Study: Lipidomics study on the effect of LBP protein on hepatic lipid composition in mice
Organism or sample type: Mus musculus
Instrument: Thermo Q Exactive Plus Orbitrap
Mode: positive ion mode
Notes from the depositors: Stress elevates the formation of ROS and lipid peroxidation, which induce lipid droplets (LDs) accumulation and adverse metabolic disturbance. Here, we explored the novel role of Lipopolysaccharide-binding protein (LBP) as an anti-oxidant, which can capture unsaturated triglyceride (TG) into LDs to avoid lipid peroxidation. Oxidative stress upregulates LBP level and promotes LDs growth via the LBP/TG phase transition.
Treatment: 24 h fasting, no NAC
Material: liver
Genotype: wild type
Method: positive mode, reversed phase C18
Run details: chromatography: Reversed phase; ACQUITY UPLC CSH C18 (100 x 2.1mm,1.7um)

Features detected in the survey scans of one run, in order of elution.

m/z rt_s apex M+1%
956.8286 862 1.1e6 -
893.6607 862 9.9e5 73
736.6438 863 1.8e7 51
764.6727 863 6.3e6 45
916.7305 863 3.7e6 -
741.5982 863 2.0e6 -
942.7487 865 2.6e6 70
958.7476 865 2.2e6 68
919.6762 865 2.0e6 64
990.8082 865 1.2e6 74
762.6592 866 1.4e7 54
791.6909 866 2.3e6 30
767.6145 866 2.2e6 60
843.6460 866 1.6e6 -
906.7735 867 1.1e7 67
911.7274 867 5.2e6 39
866.7168 867 5.0e6 40
892.7375 867 4.6e6 -
960.8194 867 2.3e6 63
927.7022 867 1.8e6 55
870.6644 867 1.6e6 -
966.8066 867 1.3e6 -
988.7937 867 1.1e6 -
932.7889 869 1.1e7 64
964.7367 869 6.5e6 69
960.7614 869 3.1e6 56
894.7221 869 1.1e6 -
941.7293 870 4.4e6 -
957.6897 870 1.1e6 -
801.6813 870 1.0e6 -
936.7624 871 1.1e7 65
599.5544 871 3.4e6 47
793.6295 871 3.4e6 -
781.6120 871 3.2e6 71
868.7154 871 3.1e6 76
896.7404 871 2.8e6 -
812.2359 871 2.4e6 -
589.4241 871 2.2e6 52
1612.2247 871 2.0e6 96
954.7719 871 1.6e6 -
882.7293 871 1.6e6 -
880.7573 871 1.6e6 -
883.7330 871 1.5e6 -
211.0960 871 1.0e6 -
839.6587 872 1.6e7 -
645.4870 872 1.6e7 45
713.5492 872 1.5e7 54
603.4400 872 1.5e7 43
535.3771 872 1.4e7 45
833.5822 872 1.4e7 53
467.3146 872 1.4e7 32
203.4109 872 1.3e7 -
399.2520 872 1.2e7 28
203.1664 872 1.1e7 18
577.4234 872 9.7e6 49
509.3616 872 9.4e6 34
455.3145 872 8.6e6 35
441.2989 872 8.4e6 30
591.4399 872 8.1e6 46
523.3772 872 8.1e6 48
659.5030 872 6.7e6 54
671.5030 872 6.6e6 51
203.4170 872 6.2e6 -
763.6002 872 4.9e6 44
853.6797 872 4.9e6 -
373.2363 872 4.8e6 30
854.6800 872 4.7e6 -
777.6167 872 4.6e6 58
327.3035 872 4.5e6 31
301.2277 872 4.5e6 -
507.3455 872 4.1e6 47
739.5631 872 3.9e6 48
575.4077 872 3.8e6 32
387.2517 872 3.8e6 28
341.3192 872 2.9e6 -
727.5650 872 2.9e6 58
477.4442 872 2.8e6 -
617.4561 872 2.8e6 -
481.3299 872 2.7e6 -
251.1272 872 2.7e6 -
439.2832 872 2.6e6 -
549.3924 872 2.6e6 -
521.3615 872 2.5e6 -
563.4080 872 2.5e6 -
685.5195 872 2.5e6 56
319.1894 872 2.3e6 -
313.2881 872 2.3e6 -
495.3455 872 2.3e6 -
217.1946 872 2.1e6 -
245.2258 872 2.0e6 -
273.2569 872 1.9e6 -
657.4868 872 1.9e6 -
618.4601 872 1.9e6 -
353.3192 872 1.8e6 -
381.3504 872 1.7e6 -
210.1681 872 1.6e6 -
463.4283 872 1.6e6 -
413.2675 872 1.5e6 -
824.6602 872 1.5e6 -
367.3350 872 1.5e6 -
